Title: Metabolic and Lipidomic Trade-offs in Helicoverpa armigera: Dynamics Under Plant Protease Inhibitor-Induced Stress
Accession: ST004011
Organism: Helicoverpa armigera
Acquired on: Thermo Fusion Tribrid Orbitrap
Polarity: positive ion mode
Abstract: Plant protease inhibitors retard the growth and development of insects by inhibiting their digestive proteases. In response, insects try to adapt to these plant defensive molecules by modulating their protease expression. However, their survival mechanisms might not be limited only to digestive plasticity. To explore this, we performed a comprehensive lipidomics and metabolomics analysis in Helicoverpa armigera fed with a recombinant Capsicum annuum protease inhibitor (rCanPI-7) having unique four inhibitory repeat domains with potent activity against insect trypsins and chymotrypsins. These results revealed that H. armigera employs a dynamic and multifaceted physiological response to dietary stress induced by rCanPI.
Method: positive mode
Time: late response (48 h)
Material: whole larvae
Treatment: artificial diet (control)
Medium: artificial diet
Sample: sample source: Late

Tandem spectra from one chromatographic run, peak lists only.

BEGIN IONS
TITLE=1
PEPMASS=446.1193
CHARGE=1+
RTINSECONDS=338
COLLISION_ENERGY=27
91.0568 299
92.0563 44
92.0603 39
149.0440 172
150.0432 52
167.0545 199
168.0535 43
225.0413 69
226.0417 48
262.9849 35
312.3238 160
325.9847 94
341.0157 56
342.0150 169
343.9962 87
359.0261 338
360.0262 999
424.7424 42
END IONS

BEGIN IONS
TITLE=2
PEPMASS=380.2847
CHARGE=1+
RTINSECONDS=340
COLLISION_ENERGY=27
89.0590 217
118.0853 150
133.0850 133
134.9487 68
195.1214 147
262.9987 69
282.2757 73
304.9342 94
380.2826 999
END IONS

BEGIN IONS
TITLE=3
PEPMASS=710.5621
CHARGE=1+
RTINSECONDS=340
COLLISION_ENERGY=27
118.0817 44
133.9144 45
170.1912 44
208.0347 43
220.8387 41
242.1694 43
252.0165 46
353.2636 999
354.2671 840
379.2792 880
380.2825 901
389.4729 50
406.9443 50
406.9855 52
407.0154 51
407.0424 51
519.7989 44
580.1409 53
595.3132 49
END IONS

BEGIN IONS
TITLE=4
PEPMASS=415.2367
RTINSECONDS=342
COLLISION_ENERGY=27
119.0848 68
295.1923 340
313.2027 999
331.2132 219
369.2285 79
415.2344 43
END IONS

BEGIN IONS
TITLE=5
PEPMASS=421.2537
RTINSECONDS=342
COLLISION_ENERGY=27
80.9472 68
90.9762 562
158.9628 68
216.9214 62
226.9499 39
301.2083 35
353.2636 999
END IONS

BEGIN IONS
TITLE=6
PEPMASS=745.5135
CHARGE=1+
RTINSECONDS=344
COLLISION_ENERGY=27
102.9717 53
112.0228 52
112.8836 64
184.0723 110
193.2000 54
295.1913 329
313.2027 982
331.2136 243
369.2289 568
387.2397 342
415.2336 999
444.3396 57
607.4581 169
625.4674 152
END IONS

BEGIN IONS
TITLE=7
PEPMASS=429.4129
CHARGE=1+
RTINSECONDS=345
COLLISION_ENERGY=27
85.0279 39
88.0751 11
200.1995 322
201.2031 252
218.2098 11
219.2132 17
255.2300 184
256.2334 302
338.3393 15
359.0257 11
370.2986 13
429.4099 999
END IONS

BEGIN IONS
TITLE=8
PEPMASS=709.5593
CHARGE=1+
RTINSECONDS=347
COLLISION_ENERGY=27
353.2637 999
353.2888 40
379.2793 869
END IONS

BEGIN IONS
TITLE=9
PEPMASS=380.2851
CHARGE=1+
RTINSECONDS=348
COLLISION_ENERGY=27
89.0590 219
95.0848 121
133.0848 109
148.9359 97
195.1212 165
261.2675 100
363.3231 123
380.2832 999
END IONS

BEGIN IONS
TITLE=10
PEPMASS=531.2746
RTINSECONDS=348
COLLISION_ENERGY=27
119.0848 999
133.0640 171
148.8316 33
148.8422 50
148.8533 38
END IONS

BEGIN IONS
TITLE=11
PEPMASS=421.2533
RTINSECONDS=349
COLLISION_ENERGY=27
90.9761 495
158.9628 33
301.2089 34
353.2635 999
END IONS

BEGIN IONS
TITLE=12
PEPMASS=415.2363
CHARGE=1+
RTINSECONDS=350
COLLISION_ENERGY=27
119.0848 59
295.1923 346
313.2026 999
331.2131 200
337.3550 30
369.2276 74
415.2349 37
END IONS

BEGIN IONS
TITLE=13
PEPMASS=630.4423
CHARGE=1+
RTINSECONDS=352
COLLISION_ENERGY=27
89.0589 28
105.8865 12
120.8365 11
129.1012 14
133.0846 17
151.8506 12
227.8704 12
267.0777 12
312.2268 11
317.2062 25
318.2095 42
335.2164 64
336.2204 55
406.9859 15
480.9624 12
585.0553 14
612.4262 22
630.4377 999
END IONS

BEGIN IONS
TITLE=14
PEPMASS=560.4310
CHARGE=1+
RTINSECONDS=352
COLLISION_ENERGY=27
104.1062 530
146.9807 338
148.8222 121
148.8321 159
148.8422 296
148.8526 224
148.8623 132
155.1359 103
199.2172 114
259.1673 159
288.9190 209
353.3122 109
355.3176 165
478.3354 281
500.3156 999
501.2905 916
END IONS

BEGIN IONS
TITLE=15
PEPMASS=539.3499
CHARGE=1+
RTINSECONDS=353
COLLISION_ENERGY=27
104.1063 237
122.1267 42
184.0721 599
185.0755 106
231.9465 49
265.8745 44
391.1971 46
461.3273 215
478.3343 101
479.3372 944
521.3748 81
539.3472 999
END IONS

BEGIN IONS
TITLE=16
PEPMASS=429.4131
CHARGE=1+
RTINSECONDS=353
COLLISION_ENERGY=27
85.0279 74
86.0311 15
103.1352 13
148.8270 19
148.8381 24
148.8492 34
148.8594 14
192.9654 12
200.1995 300
201.2029 235
255.2301 192
256.2333 283
282.9486 13
334.4069 12
429.4098 999
END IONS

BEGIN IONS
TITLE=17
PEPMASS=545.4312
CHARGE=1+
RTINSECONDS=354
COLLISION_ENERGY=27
75.0031 307
91.8870 287
99.9409 289
123.0856 256
146.9806 796
175.9544 277
201.0177 349
222.2259 323
245.7806 318
319.8695 328
325.3396 309
340.2908 303
343.9648 292
398.9565 274
486.2629 999
502.1499 305
END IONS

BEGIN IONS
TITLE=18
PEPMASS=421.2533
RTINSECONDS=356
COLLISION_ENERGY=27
80.9472 52
90.9761 460
158.9628 31
301.2089 37
353.2636 999
END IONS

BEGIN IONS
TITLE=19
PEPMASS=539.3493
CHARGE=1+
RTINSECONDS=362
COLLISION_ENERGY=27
77.9184 89
92.9735 96
104.1064 198
160.1382 89
184.0726 425
185.0761 102
211.1219 89
218.7721 117
226.0980 104
265.2822 98
284.2661 114
295.1386 100
301.8297 102
325.2090 110
407.9029 112
407.9556 118
461.3304 122
479.3379 629
539.3452 999
END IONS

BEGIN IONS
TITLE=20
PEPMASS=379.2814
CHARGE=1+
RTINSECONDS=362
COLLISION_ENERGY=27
83.8773 21
125.9560 22
135.1159 30
291.9707 29
310.0325 21
325.1690 25
379.2789 999
END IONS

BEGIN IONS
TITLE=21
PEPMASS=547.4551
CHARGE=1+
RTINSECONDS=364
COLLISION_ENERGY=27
80.0955 158
95.8554 170
104.1062 499
280.9474 172
311.0015 175
406.8689 159
488.2793 999
END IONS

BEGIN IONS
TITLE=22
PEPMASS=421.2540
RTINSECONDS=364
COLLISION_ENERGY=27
80.9472 44
90.9762 574
148.8278 41
148.8397 61
148.8504 65
148.8622 44
158.9627 70
216.9208 63
226.9496 45
301.2088 35
353.2636 999
END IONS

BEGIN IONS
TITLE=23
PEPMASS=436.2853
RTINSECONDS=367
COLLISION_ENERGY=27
84.0656 12
102.9666 11
111.9955 10
120.9450 9
177.0786 12
328.2949 28
346.3058 36
348.3492 11
372.2839 120
392.2932 145
405.8732 12
423.4244 11
436.2824 999
END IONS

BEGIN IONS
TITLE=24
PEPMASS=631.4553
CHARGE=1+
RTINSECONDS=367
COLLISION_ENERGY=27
182.0480 11
248.7671 10
319.2218 26
326.7645 9
335.2163 39
337.2328 56
351.2108 23
353.2271 28
408.2252 10
408.2632 12
451.4530 10
457.8112 11
613.4404 35
631.4492 999
END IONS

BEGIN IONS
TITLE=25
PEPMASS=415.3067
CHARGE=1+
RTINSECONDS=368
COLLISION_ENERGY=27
119.0845 51
295.1917 56
304.2975 36
305.3009 248
313.2028 205
322.3081 51
323.3116 380
331.2123 38
332.2918 57
333.2958 739
350.3038 65
351.3061 999
END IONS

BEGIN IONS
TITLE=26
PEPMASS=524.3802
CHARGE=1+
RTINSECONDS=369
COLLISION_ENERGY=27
104.1064 228
184.0720 380
463.3511 66
464.3548 999
506.3559 47
524.3737 312
END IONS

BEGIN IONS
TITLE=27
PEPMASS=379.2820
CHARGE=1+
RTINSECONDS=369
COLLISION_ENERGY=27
80.8780 77
107.0847 85
123.1162 88
210.1649 75
300.7022 77
379.2794 999
END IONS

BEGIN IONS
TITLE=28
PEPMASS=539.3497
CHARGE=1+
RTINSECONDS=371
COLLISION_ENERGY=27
102.8747 66
104.1064 658
105.1097 153
134.9965 82
147.1818 71
154.9129 79
184.0721 999
185.0755 199
232.8779 73
284.7387 74
309.7197 75
407.1599 108
472.1130 79
479.3392 289
521.3763 153
539.3458 600
END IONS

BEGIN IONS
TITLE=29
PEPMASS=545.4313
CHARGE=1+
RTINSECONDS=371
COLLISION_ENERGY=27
146.9807 999
175.9015 573
230.2508 572
291.2656 711
300.2429 604
318.1404 580
473.4764 715
526.3849 854
END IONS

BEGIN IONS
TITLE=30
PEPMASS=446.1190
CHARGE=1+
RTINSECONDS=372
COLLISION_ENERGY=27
89.0590 82
91.0569 304
92.0601 51
148.8273 70
148.8366 73
148.8469 118
148.8572 48
148.8671 56
149.0438 195
150.0428 53
157.8961 37
167.0541 151
168.0538 47
225.0419 67
226.0426 38
325.9847 75
341.0152 71
342.0158 160
343.9962 96
355.9643 37
359.0262 357
360.0261 999
END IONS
